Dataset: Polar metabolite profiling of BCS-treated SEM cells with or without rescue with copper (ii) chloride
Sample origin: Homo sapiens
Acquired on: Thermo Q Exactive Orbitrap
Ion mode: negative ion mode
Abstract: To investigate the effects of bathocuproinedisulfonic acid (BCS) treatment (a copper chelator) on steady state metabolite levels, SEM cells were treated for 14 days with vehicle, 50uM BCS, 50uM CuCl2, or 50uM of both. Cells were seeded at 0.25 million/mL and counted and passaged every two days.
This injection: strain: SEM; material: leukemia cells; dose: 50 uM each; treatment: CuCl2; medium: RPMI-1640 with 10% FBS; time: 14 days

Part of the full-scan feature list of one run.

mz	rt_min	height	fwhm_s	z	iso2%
171.066	8.58	2.2e5	15	-	-
100.986	8.58	1.3e5	9	-	-
345.996	8.58	1.2e5	4	-	-
136.040	8.58	1.2e5	11	-	-
161.046	8.58	1.2e5	9	-	-
281.051	8.58	1.1e5	10	-	-
308.067	8.60	1.2e6	7	-	-
336.062	8.60	1.1e6	6	-	-
353.054	8.60	1.0e6	9	1	-
381.085	8.60	8.9e5	5	-	-
411.095	8.60	7.9e5	6	1	7
367.069	8.60	2.5e5	12	-	-
352.057	8.60	2.4e5	6	-	-
410.100	8.60	1.8e5	7	-	-
380.089	8.60	1.8e5	7	-	-
349.039	8.60	1.4e5	10	-	-
269.014	8.60	1.3e6	10	-	-
329.073	8.60	5.1e5	9	-	-
179.020	8.60	4.3e5	22	-	-
351.055	8.60	3.0e5	6	-	-
143.071	8.60	3.0e5	22	-	-
286.003	8.60	2.9e5	10	-	-
113.024	8.60	2.5e5	19	-	-
166.999	8.60	2.0e5	6	-	-
116.007	8.60	2.0e5	9	-	-
373.099	8.60	1.7e5	9	-	-
443.047	8.60	1.6e5	6	-	-
213.186	8.60	1.5e5	12	-	-
146.025	8.60	1.3e5	12	-	-
144.111	8.60	1.3e5	12	-	-
308.099	8.62	6.8e5	10	1	-
129.092	8.63	6.0e5	542	-	-
268.018	8.63	3.7e5	6	-	-
395.083	8.63	1.5e5	12	-	-
229.987	8.63	1.3e5	19	-	-
293.068	8.63	1.3e5	6	-	-
265.037	8.63	1.1e5	6	-	-
165.096	8.65	1.8e6	7	-	-
368.089	8.65	8.5e5	10	-	-
165.020	8.65	7.3e5	21	-	-
227.020	8.65	2.5e5	4	-	-
185.082	8.65	2.4e5	21	-	-
238.978	8.65	2.1e5	10	-	-
149.010	8.65	1.8e5	19	-	-
466.089	8.65	1.5e5	6	-	-
393.982	8.65	1.5e5	10	-	-
343.034	8.65	1.4e5	4	-	-
473.004	8.65	1.3e5	4	-	-
274.057	8.65	1.1e5	4	-	-
338.112	8.67	1.4e5	12	-	-
118.051	8.68	1.1e6	12	-	-
191.037	8.68	6.0e5	19	-	-
391.089	8.68	4.5e5	9	-	-
535.083	8.68	4.3e5	8	-	-
227.202	8.68	4.1e5	419	-	-
527.104	8.68	3.7e5	10	-	-
593.942	8.68	3.3e5	16	1	-
241.217	8.68	2.4e5	11	-	-
361.056	8.68	2.4e5	16	-	-
549.085	8.68	2.3e5	7	-	-
249.171	8.68	2.0e5	7	-	-
431.104	8.68	1.8e5	9	-	-
98.025	8.68	1.7e5	19	-	-
557.075	8.68	1.6e5	15	-	-
101.004	8.68	1.5e5	7	-	-
513.108	8.70	1.5e5	12	-	-
451.022	8.70	1.6e6	9	1	-
231.062	8.70	1.5e6	8	-	-
187.022	8.70	1.4e6	18	-	-
164.015	8.70	7.9e5	9	-	-
396.024	8.70	6.1e5	9	-	-
84.770	8.70	5.9e5	12	-	-
85.029	8.70	5.7e5	10	-	-
396.971	8.70	5.0e5	6	-	-
193.035	8.70	4.7e5	19	-	-
164.817	8.70	4.3e5	7	-	-
361.099	8.70	3.6e5	9	-	-
277.145	8.70	2.5e5	113	-	-
101.004	8.70	2.3e5	6	-	-
250.145	8.70	1.9e5	7	-	-
298.048	8.70	1.8e5	7	-	-
280.983	8.70	1.6e5	22	-	-
299.042	8.70	1.5e5	4	-	-
376.128	8.72	4.3e5	13	-	-
519.104	8.72	3.8e5	10	1	-
369.046	8.73	7.8e5	14	-	-
80.965	8.73	7.8e5	457	-	-
123.061	8.73	7.2e5	12	-	-
92.022	8.73	3.3e5	41	-	-
383.082	8.73	2.8e5	4	-	-
343.084	8.73	2.7e5	6	-	-
397.111	8.73	2.3e5	9	-	-
526.107	8.73	1.8e5	6	-	-
249.150	8.73	1.7e5	68	-	-
233.047	8.73	1.4e5	7	-	-
339.108	8.75	5.8e5	15	-	-
356.036	8.75	3.4e5	9	-	-
309.916	8.75	1.3e6	9	-	-
166.074	8.75	7.6e5	13	-	-
541.100	8.75	7.6e5	13	-	-
338.903	8.75	3.8e5	13	-	-
74.991	8.75	3.2e5	110	-	-
610.176	8.75	3.2e5	9	-	-
375.050	8.75	1.8e5	9	-	-
445.121	8.75	1.6e5	12	-	-
582.995	8.75	1.6e5	3	-	-
248.034	8.75	1.6e5	10	-	-
351.977	8.75	1.2e5	7	-	-
339.117	8.77	1.0e6	12	-	-
339.253	8.77	1.9e5	6	-	-
546.957	8.78	5.4e5	12	-	-
371.019	8.78	5.4e5	16	-	-
256.236	8.78	3.7e5	603	-	-
124.023	8.78	3.2e5	95	-	-
311.911	8.78	2.7e5	4	-	-
258.985	8.78	2.5e5	49	-	-
288.120	8.78	2.5e5	6	-	-
259.977	8.78	1.7e5	22	-	-
330.980	8.78	1.5e5	4	-	-
262.056	8.78	1.3e5	10	-	-
417.052	8.78	1.2e5	13	-	-
72.993	8.78	1.2e5	10	-	-
497.096	8.78	1.2e5	9	-	-
365.995	8.78	1.2e5	6	-	-
196.025	8.80	7.6e5	12	-	-
223.029	8.80	4.8e5	18	-	-
193.014	8.80	3.7e5	9	-	-
244.985	8.80	1.7e5	4	-	-
464.991	8.80	1.5e5	4	-	-
303.044	8.80	1.4e5	4	-	-
652.070	8.80	1.2e5	10	-	-
422.143	8.82	2.0e6	10	1	5
165.035	8.82	1.5e6	6	-	-
157.087	8.82	3.7e5	602	-	-
185.082	8.82	2.7e5	397	-	-
242.080	8.82	2.6e5	10	-	-
205.160	8.82	2.0e5	47	-	-
242.176	8.82	1.7e5	91	-	-
183.103	8.82	1.5e5	47	-	-
292.072	8.82	1.4e5	12	-	-
547.960	8.82	1.3e5	15	-	-
295.047	8.82	1.3e5	31	-	-
122.991	8.82	1.2e5	6	-	-
372.023	8.82	1.1e5	10	-	-
411.095	8.84	5.3e5	12	1	-
255.992	8.84	5.1e5	10	-	-
256.096	8.85	1.1e6	10	1	-
197.022	8.85	8.9e5	12	-	-
396.970	8.85	4.1e5	6	-	-
338.062	8.85	3.2e5	22	-	-
226.049	8.85	3.0e5	6	-	-
303.072	8.85	2.0e5	10	-	-
187.098	8.85	1.7e5	43	-	-
137.007	8.85	1.4e5	6	-	-
284.268	8.85	1.4e5	77	-	-
103.040	8.85	1.4e5	46	-	-
170.008	8.87	2.8e5	15	-	-
319.100	8.87	2.5e5	10	1	-
112.986	8.87	2.4e5	34	-	-
207.051	8.87	2.0e5	9	-	-
173.082	8.87	1.7e5	46	-	-
187.061	8.87	1.6e5	36	-	-
113.061	8.87	1.6e5	7	-	-
138.014	8.87	1.6e5	7	-	-
403.110	8.87	1.5e5	21	-	-
93.019	8.87	1.4e5	39	-	-
169.000	8.87	1.3e5	24	-	-
170.028	8.87	1.3e5	7	-	-
169.098	8.87	1.2e5	13	-	-
448.123	8.87	1.1e5	7	-	-
357.068	8.89	3.4e5	12	-	-
397.080	8.89	2.0e5	10	-	-
88.040	8.90	1.2e6	12	-	-
439.149	8.90	1.2e6	10	1	3
381.085	8.90	1.2e6	8	1	-
165.048	8.90	6.9e5	9	-	-
308.051	8.90	5.2e5	17	-	-
92.047	8.90	5.2e5	10	-	-
335.061	8.90	4.0e5	18	-	-
223.046	8.90	3.9e5	15	-	-
380.089	8.90	3.2e5	9	-	-
163.062	8.90	3.0e5	18	-	-
373.099	8.90	2.6e5	7	-	-
127.040	8.90	2.1e5	22	-	-
379.050	8.90	2.0e5	9	-	-
280.983	8.90	2.0e5	16	-	-
219.071	8.90	2.0e5	9	-	-
169.087	8.90	1.9e5	71	-	-
352.057	8.90	1.9e5	9	-	-
299.062	8.90	1.5e5	9	-	-
337.095	8.90	1.5e5	8	-	-
166.015	8.90	1.4e5	7	-	-
279.053	8.90	1.4e5	13	-	-
143.035	8.90	1.3e5	42	-	-
419.064	8.92	9.2e5	12	1	-
345.067	8.92	6.6e5	16	-	-
561.971	8.92	2.3e5	13	-	-
395.008	8.92	1.2e5	71	-	-
325.059	8.92	1.4e6	18	1	-
381.111	8.92	4.6e5	6	1	-
153.019	8.92	3.9e5	36	-	-
416.101	8.92	3.9e5	17	-	-
351.093	8.92	3.5e5	11	1	33
418.068	8.92	2.8e5	13	-	-
130.999	8.92	2.5e5	19	-	-
179.035	8.92	2.3e5	12	-	-
136.033	8.92	1.5e5	31	-	-
379.069	8.92	1.4e5	9	-	-
505.082	8.92	1.3e5	8	-	-
466.089	8.92	1.2e5	19	-	-
433.080	8.94	1.9e6	9	1	4
241.035	8.94	5.1e5	11	-	-
312.037	8.94	4.7e5	13	-	-
293.068	8.94	1.4e5	10	-	-
490.029	8.94	1.2e5	7	-	-
101.024	8.95	1.8e6	25	-	-
451.073	8.95	1.5e6	8	1	-
119.035	8.95	9.8e5	22	-	-
364.057	8.95	7.6e5	12	-	-
297.883	8.95	6.0e5	24	-	-
423.078	8.95	5.7e5	10	1	-
432.084	8.95	5.5e5	7	-	-
136.040	8.95	3.4e5	12	-	-
197.046	8.95	3.1e5	10	-	-
393.067	8.95	2.5e5	10	1	-
213.041	8.95	2.3e5	13	-	-
331.555	8.95	2.2e5	10	-	-
108.996	8.95	1.9e5	120	-	-
109.029	8.95	1.8e5	9	-	-
169.050	8.95	1.7e5	16	-	-
213.186	8.95	1.6e5	40	-	-
291.036	8.95	1.6e5	10	-	-
421.062	8.95	1.6e5	8	-	-
394.992	8.95	1.5e5	12	-	-
431.064	8.95	1.4e5	7	-	-
123.902	8.95	1.4e5	39	-	-
439.073	8.95	1.4e5	8	-	-
664.120	8.97	1.4e6	10	1	-
321.081	8.97	8.3e5	16	-	-
467.085	8.97	3.7e5	18	1	-
343.068	8.97	3.5e5	13	-	-
371.047	8.97	2.4e5	12	-	-
311.062	8.97	1.7e5	13	-	-
401.052	8.97	1.5e5	7	-	-
125.006	8.97	1.5e5	13	-	-
290.055	8.97	1.5e5	14	-	-
333.083	8.97	1.2e5	10	-	-
389.053	8.97	1.2e5	16	-	-
299.880	8.99	1.2e5	16	-	-
261.062	9.00	4.3e5	13	-	-
395.083	9.00	2.9e5	15	-	-
338.017	9.00	2.0e5	20	-	-
164.000	9.00	1.2e5	6	-	-
135.045	9.00	1.1e5	31	-	-
384.060	9.00	1.1e5	12	-	-
271.004	9.02	1.4e6	10	1	11
499.051	9.02	1.9e5	9	1	15
335.095	9.02	1.7e5	17	-	-
286.978	9.02	1.6e5	10	-	-
217.035	9.02	1.7e6	13	1	-
249.022	9.02	7.9e5	9	-	-
238.978	9.02	2.5e5	15	-	-
313.041	9.02	2.1e5	22	-	-
79.957	9.02	1.9e5	10	-	-
521.032	9.02	1.6e5	9	-	-
165.097	9.02	1.5e5	13	-	-
377.053	9.02	1.1e5	10	-	-
133.014	9.05	2.0e6	34	-	-
168.043	9.05	7.7e5	13	-	-
277.037	9.05	2.1e5	21	-	-
397.024	9.05	1.3e5	11	-	-
418.001	9.05	1.2e5	7	-	-
365.002	9.05	1.2e5	25	-	-
90.971	9.05	1.1e5	33	-	-
519.980	9.07	2.2e5	16	1	-
212.057	9.07	4.1e5	56	-	-
294.055	9.07	3.0e5	16	-	-
165.048	9.07	2.4e5	12	-	-
333.027	9.07	1.9e5	40	-	-
321.027	9.07	1.3e5	24	-	-
349.078	9.10	7.9e5	17	-	-
305.032	9.10	5.2e5	12	-	-
456.087	9.10	2.7e5	12	-	-
355.051	9.10	2.0e5	11	-	-
293.033	9.10	2.0e5	9	-	-
334.046	9.10	1.7e5	9	-	-
72.993	9.10	1.3e5	33	-	-
354.992	9.10	1.3e5	13	-	-
346.992	9.12	8.3e5	25	1	-
292.059	9.12	4.6e5	6	-	-
346.056	9.12	7.1e5	10	-	-
336.062	9.12	7.0e5	11	-	-
345.083	9.12	3.0e5	9	-	-
327.057	9.12	2.5e5	9	-	-
343.052	9.12	2.3e5	17	-	-
309.083	9.12	2.2e5	13	-	-
151.025	9.12	2.1e5	28	-	-
427.091	9.12	1.6e5	12	-	-
424.970	9.12	1.6e5	20	-	-
304.036	9.12	1.4e5	12	-	-
275.021	9.12	1.2e5	10	-	-
242.067	9.15	1.1e6	31	1	-
187.025	9.15	7.4e5	13	-	-
307.031	9.15	3.2e5	12	1	-
146.059	9.15	2.2e5	10	-	-
345.996	9.15	2.1e5	27	-	-
333.092	9.15	1.8e5	8	-	-
253.036	9.15	1.2e5	16	-	-
371.064	9.16	5.0e5	15	1	-
351.038	9.16	2.4e5	39	-	-
309.046	9.16	2.3e5	40	-	-
367.070	9.16	1.9e5	16	-	-
253.057	9.17	8.2e5	13	1	-
313.113	9.17	7.8e5	7	1	-
193.035	9.17	4.9e5	18	-	-
319.067	9.17	3.0e5	17	-	-
289.068	9.17	2.6e5	9	-	-
245.078	9.17	1.8e5	10	-	-
183.018	9.17	1.4e5	10	-	-
142.999	9.17	1.4e5	40	-	-
425.074	9.17	1.4e5	15	-	-
129.039	9.17	1.3e5	13	-	-
350.081	9.17	1.2e5	16	-	-
426.040	9.17	1.2e5	10	-	-
324.066	9.19	6.7e5	13	-	-
186.004	9.19	6.1e5	12	-	-
129.056	9.19	3.8e5	609	-	-
200.057	9.19	2.1e5	12	-	-
808.176	9.19	1.8e5	6	-	-
504.017	9.19	1.2e5	9	-	-
830.157	9.19	1.1e5	7	-	-
465.068	9.21	1.1e5	17	-	-
540.053	9.22	1.2e6	10	1	5
427.036	9.22	3.2e5	13	1	-
313.057	9.22	2.7e5	19	1	-
497.096	9.22	2.6e5	11	1	-
339.058	9.22	1.6e5	13	-	-
315.072	9.22	1.3e5	9	-	-
73.570	9.22	1.2e5	7	-	-
201.982	9.22	1.1e5	18	-	-
273.025	9.24	1.5e6	35	1	-
373.079	9.24	2.2e5	13	-	-
243.015	9.24	1.5e6	10	1	-
218.067	9.24	1.1e6	9	1	-
171.030	9.24	6.1e5	21	-	-
505.013	9.24	4.5e5	10	1	7
299.098	9.24	3.8e5	8	-	-
173.046	9.24	3.5e5	22	-	-
295.067	9.24	2.9e5	16	-	-
314.965	9.24	2.3e5	20	-	-
405.030	9.24	1.5e5	9	-	-
236.988	9.24	1.4e5	22	-	-
265.035	9.24	1.3e5	13	-	-
114.020	9.27	5.4e5	18	-	-
261.073	9.29	1.7e6	10	1	1
251.041	9.29	6.5e5	29	1	-
289.056	9.29	5.3e5	16	-	-
285.082	9.29	2.8e5	9	-	-
203.020	9.29	1.5e5	34	-	-
341.109	9.29	1.4e5	10	-	-
333.084	9.31	2.4e5	12	-	-
291.072	9.31	1.6e5	16	-	-
257.030	9.32	1.8e6	26	1	-
113.036	9.32	1.0e6	12	-	-
233.971	9.32	6.5e5	15	-	-
215.020	9.32	4.9e5	61	-	-
185.009	9.32	3.1e5	24	-	-
375.057	9.32	1.9e5	27	-	-
271.987	9.32	1.8e5	12	-	-
453.100	9.32	1.2e5	9	-	-
356.999	9.32	1.2e5	37	-	-
563.950	9.34	1.6e5	18	1	13
153.028	9.34	4.4e5	12	-	-
467.067	9.34	1.9e5	16	-	-
99.045	9.34	1.5e5	34	-	-
367.052	9.34	1.4e5	7	-	-
267.015	9.34	1.1e5	15	-	-
379.089	9.36	4.5e5	26	-	-
198.954	9.39	1.7e5	33	-	-
258.921	9.41	1.4e5	17	-	-
229.035	9.42	9.2e5	25	-	-
159.041	9.42	3.9e5	40	-	-
145.051	9.42	3.5e5	104	-	-
387.058	9.42	2.9e5	23	1	-
178.036	9.42	2.4e5	24	-	-
154.947	9.42	2.3e5	13	-	-
158.127	9.42	1.5e5	46	-	-
144.030	9.42	1.3e5	40	-	-
155.071	9.42	1.1e5	13	-	-
231.062	9.44	4.1e5	12	-	-
199.025	9.44	3.7e5	48	-	-
155.035	9.44	2.0e5	21	-	-
300.082	9.44	1.4e5	4	-	-
166.041	9.44	1.2e5	7	-	-
335.042	9.47	8.5e5	10	1	-
363.038	9.47	4.8e5	20	1	-
169.014	9.47	4.8e5	13	-	-
183.013	9.47	4.0e5	13	-	-
301.057	9.47	3.8e5	19	-	-
625.952	9.47	3.8e5	9	1	18
